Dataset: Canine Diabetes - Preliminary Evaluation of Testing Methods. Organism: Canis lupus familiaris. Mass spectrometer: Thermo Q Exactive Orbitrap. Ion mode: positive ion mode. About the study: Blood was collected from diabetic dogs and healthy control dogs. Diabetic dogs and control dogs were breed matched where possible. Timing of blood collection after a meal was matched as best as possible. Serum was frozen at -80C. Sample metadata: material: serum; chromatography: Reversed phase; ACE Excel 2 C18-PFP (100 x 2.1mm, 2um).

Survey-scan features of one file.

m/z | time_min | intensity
70.9909 | 16.31 | 1.8e5
113.0705 | 16.31 | 5.0e5
140.0815 | 16.31 | 2.2e5
85.0759 | 16.31 | 4.6e5
81.5203 | 16.32 | 2.0e5
89.5065 | 16.33 | 4.3e5
74.0600 | 16.33 | 3.3e5
85.0759 | 16.34 | 6.4e5
84.0636 | 16.35 | 7.0e5
81.5203 | 16.35 | 1.8e5
92.5031 | 16.36 | 2.7e5
110.9901 | 16.36 | 2.6e5
85.0759 | 16.37 | 6.8e5
70.9909 | 16.37 | 2.0e5
787.5969 | 16.38 | 4.0e5
113.0705 | 16.38 | 3.2e5
111.0508 | 16.38 | 2.4e5
81.5203 | 16.39 | 2.1e5
81.5203 | 16.40 | 1.7e5
85.0759 | 16.41 | 5.5e5
110.9894 | 16.43 | 2.5e5
85.0759 | 16.43 | 4.8e5
91.0083 | 16.43 | 3.1e5
111.0512 | 16.45 | 2.7e5
81.5203 | 16.45 | 2.0e5
89.0080 | 16.45 | 3.1e5
90.5257 | 16.46 | 2.5e5
92.5031 | 16.48 | 3.0e5
113.0704 | 16.48 | 3.5e5
140.0815 | 16.48 | 1.7e5
85.0759 | 16.48 | 5.1e5
84.0636 | 16.49 | 6.8e5
111.0510 | 16.49 | 2.4e5
74.0600 | 16.50 | 4.2e5
99.0552 | 16.50 | 4.1e5
113.0705 | 16.50 | 4.0e5
91.0083 | 16.50 | 3.7e5
110.9892 | 16.50 | 2.6e5
81.5203 | 16.51 | 2.1e5
433.7631 | 16.52 | 2.1e5
85.0759 | 16.53 | 7.4e5
113.0705 | 16.53 | 2.3e5
111.0508 | 16.53 | 2.5e5
409.2465 | 16.53 | 1.8e5
421.7533 | 16.54 | 1.9e5
91.0083 | 16.54 | 3.0e5
81.5203 | 16.55 | 2.3e5
110.9889 | 16.55 | 2.5e5
70.9909 | 16.56 | 1.8e5
84.0636 | 16.56 | 7.1e5
111.0505 | 16.57 | 2.5e5
70.9909 | 16.57 | 1.9e5
85.0759 | 16.57 | 3.5e5
113.0704 | 16.57 | 1.9e5
89.0080 | 16.58 | 2.6e5
84.0636 | 16.58 | 7.1e5
407.7470 | 16.58 | 7.0e5
89.5065 | 16.58 | 4.6e5
406.7474 | 16.58 | 1.8e5
91.0083 | 16.58 | 3.3e5
110.0230 | 16.58 | 2.2e5
70.9909 | 16.59 | 1.9e5
89.0080 | 16.60 | 3.0e5
92.5030 | 16.60 | 2.8e5
149.0226 | 16.61 | 2.0e5
392.2863 | 16.61 | 3.2e5
84.0636 | 16.61 | 7.2e5
391.2829 | 16.63 | 1.1e6
761.5801 | 16.64 | 6.6e5
70.9910 | 16.64 | 1.8e5
285.6445 | 16.64 | 1.7e5
89.5065 | 16.64 | 4.7e5
420.7547 | 16.64 | 3.4e5
91.0083 | 16.64 | 3.1e5
408.7455 | 16.64 | 3.5e5
84.0636 | 16.65 | 7.6e5
91.0082 | 16.66 | 3.2e5
770.5626 | 16.66 | 1.8e5
89.0080 | 16.68 | 3.1e5
81.5203 | 16.68 | 2.1e5
84.0636 | 16.68 | 8.0e5
89.5065 | 16.68 | 5.2e5
92.5031 | 16.68 | 2.7e5
91.0082 | 16.69 | 3.1e5
628.1928 | 16.69 | 5.8e5
358.3667 | 16.69 | 3.0e5
794.6005 | 16.70 | 1.8e5
408.2485 | 16.71 | 3.4e5
92.5031 | 16.72 | 2.2e5
84.0636 | 16.72 | 8.4e5
81.5203 | 16.72 | 2.4e5
91.0082 | 16.72 | 3.1e5
70.9909 | 16.73 | 1.7e5
89.0080 | 16.73 | 2.7e5
109.0224 | 16.74 | 3.3e5
141.9830 | 16.74 | 2.6e5
89.5065 | 16.74 | 4.8e5
92.5030 | 16.74 | 2.9e5
140.9954 | 16.74 | 2.7e5
332.3299 | 16.75 | 3.0e5
228.1951 | 16.76 | 3.5e5
84.0636 | 16.76 | 7.9e5
74.0600 | 16.76 | 4.4e5
421.2567 | 16.76 | 1.9e5
89.0080 | 16.77 | 2.9e5
70.9909 | 16.77 | 2.0e5
91.0081 | 16.78 | 2.7e5
92.5031 | 16.78 | 2.7e5
81.5203 | 16.79 | 2.1e5
84.0636 | 16.79 | 9.6e5
248.1697 | 16.81 | 1.8e5
91.0083 | 16.82 | 3.3e5
89.0080 | 16.82 | 3.4e5
836.6098 | 16.83 | 6.1e5
133.0326 | 16.83 | 1.1e6
756.5517 | 16.84 | 6.0e5
182.0220 | 16.84 | 1.8e5
89.5065 | 16.85 | 4.9e5
143.0812 | 16.85 | 2.7e5
81.5203 | 16.85 | 2.3e5
165.1130 | 16.86 | 4.1e5
152.0463 | 16.86 | 2.2e5
757.5559 | 16.86 | 3.1e5
89.5065 | 16.87 | 5.1e5
81.0447 | 16.87 | 3.2e5
185.9890 | 16.87 | 3.0e5
84.0636 | 16.88 | 1.0e6
89.5071 | 16.88 | 3.7e5
110.9906 | 16.88 | 2.0e5
84.0574 | 16.88 | 1.8e5
247.1657 | 16.88 | 1.3e6
92.5030 | 16.89 | 2.2e5
81.5203 | 16.89 | 2.0e5
88.0756 | 16.89 | 2.0e5
133.5296 | 16.90 | 1.3e6
74.0600 | 16.90 | 5.5e5
181.0140 | 16.90 | 2.9e5
84.0574 | 16.90 | 1.7e5
84.0636 | 16.91 | 1.1e6
103.9550 | 16.91 | 2.3e5
108.0807 | 16.91 | 1.8e5
125.0820 | 16.91 | 5.2e5
111.0383 | 16.91 | 3.7e5
88.0756 | 16.91 | 2.0e5
858.5975 | 16.92 | 1.7e5
122.0962 | 16.92 | 2.0e5
123.0914 | 16.92 | 3.2e5
134.5294 | 16.93 | 3.8e5
81.0447 | 16.93 | 3.2e5
143.9582 | 16.93 | 2.6e5
81.0447 | 16.94 | 3.0e5
792.5903 | 16.95 | 5.0e5
794.5703 | 16.95 | 3.9e5
188.9779 | 16.95 | 3.3e5
228.1951 | 16.96 | 2.9e5
89.0080 | 16.96 | 2.8e5
270.3146 | 16.96 | 2.4e5
139.9875 | 16.96 | 6.3e5
110.9900 | 16.96 | 2.4e5
81.0447 | 16.96 | 2.8e5
768.5895 | 16.96 | 1.8e5
92.5031 | 16.97 | 2.7e5
81.5203 | 16.97 | 2.2e5
91.0083 | 16.97 | 2.9e5
102.5354 | 16.97 | 1.9e5
89.5065 | 16.97 | 4.7e5
110.9877 | 16.97 | 2.0e5
145.9851 | 16.98 | 2.4e5
793.5936 | 16.98 | 2.4e5
102.0741 | 16.99 | 4.1e5
111.0382 | 16.99 | 3.7e5
89.5065 | 16.99 | 3.9e5
766.5736 | 16.99 | 4.2e5
795.5634 | 16.99 | 2.2e5
796.5786 | 17.00 | 1.7e5
89.0080 | 17.00 | 2.3e5
102.0657 | 17.00 | 1.9e5
100.0390 | 17.01 | 1.4e6
84.0636 | 17.01 | 1.0e6
84.0442 | 17.01 | 3.9e5
154.0972 | 17.01 | 3.6e5
82.0480 | 17.01 | 3.6e5
175.0980 | 17.01 | 2.8e5
139.0738 | 17.01 | 2.7e5
127.0862 | 17.01 | 1.8e5
169.0841 | 17.01 | 1.7e5
74.0600 | 17.01 | 7.0e5
72.0443 | 17.01 | 5.5e5
80.0494 | 17.01 | 1.8e5
114.0680 | 17.02 | 2.7e5
119.0813 | 17.02 | 2.2e5
123.0551 | 17.02 | 9.7e5
159.0661 | 17.03 | 2.7e5
165.0771 | 17.03 | 2.4e5
150.0900 | 17.03 | 2.2e5
109.0758 | 17.03 | 1.4e6
151.0735 | 17.03 | 1.1e6
136.0866 | 17.03 | 1.1e6
148.0865 | 17.03 | 1.0e6
166.0970 | 17.03 | 1.0e6
97.0759 | 17.03 | 9.9e5
110.0472 | 17.03 | 8.8e5
108.0557 | 17.03 | 6.7e5
165.0892 | 17.03 | 6.6e5
152.0815 | 17.03 | 5.0e5
138.1022 | 17.03 | 4.6e5
109.0631 | 17.03 | 4.6e5
200.0924 | 17.03 | 3.6e5
178.0843 | 17.03 | 3.1e5
191.0920 | 17.03 | 2.8e5
115.0498 | 17.03 | 2.5e5
173.0817 | 17.03 | 1.9e5
141.0657 | 17.03 | 1.8e5
149.0942 | 17.04 | 1.3e6
136.0503 | 17.04 | 4.0e5
215.1159 | 17.04 | 3.8e5
189.1132 | 17.04 | 3.7e5
194.1157 | 17.04 | 3.5e5
162.0901 | 17.04 | 2.9e5
109.0395 | 17.04 | 2.2e5
100.0522 | 17.04 | 2.1e5
166.0853 | 17.04 | 2.5e5
206.1154 | 17.05 | 7.3e5
110.0710 | 17.05 | 7.6e5
100.0628 | 17.05 | 7.5e5
137.0817 | 17.05 | 5.3e5
137.0942 | 17.06 | 2.5e5
164.1003 | 17.06 | 2.1e5
153.1268 | 17.07 | 1.2e6
193.1580 | 17.07 | 3.0e5
195.1737 | 17.07 | 2.2e5
111.0791 | 17.07 | 1.1e6
220.1184 | 17.07 | 7.5e5
229.1313 | 17.07 | 6.0e5
135.1163 | 17.07 | 2.5e5
177.1019 | 17.07 | 2.4e5
225.0974 | 17.07 | 1.9e5
151.1112 | 17.07 | 1.7e5
85.0588 | 17.07 | 2.5e5
79.0416 | 17.09 | 1.9e5
111.0550 | 17.10 | 9.2e5
180.0888 | 17.10 | 2.3e5
85.0395 | 17.10 | 9.0e5
243.1343 | 17.10 | 7.5e5
188.1050 | 17.10 | 6.7e5
190.1080 | 17.10 | 6.2e5
166.0607 | 17.10 | 2.4e5
95.0853 | 17.10 | 2.3e5
106.0524 | 17.10 | 2.0e5
148.0742 | 17.10 | 2.1e5
127.1114 | 17.11 | 2.2e5
113.0959 | 17.11 | 2.1e5
109.1008 | 17.11 | 2.5e5
122.0586 | 17.13 | 3.7e5
97.0395 | 17.13 | 2.3e5
134.0710 | 17.16 | 1.1e6
162.0786 | 17.16 | 3.8e5
150.0788 | 17.16 | 3.6e5
123.1150 | 17.16 | 1.7e5
150.0658 | 17.16 | 2.3e5
84.0555 | 17.24 | 2.6e5
97.0395 | 17.32 | 1.8e5
110.0711 | 17.33 | 1.2e6
84.0681 | 17.33 | 5.5e5
152.0815 | 17.33 | 3.2e5
86.0235 | 17.36 | 2.4e5
86.0234 | 17.40 | 3.2e5
86.0235 | 17.42 | 3.1e5
97.0395 | 17.42 | 2.1e5
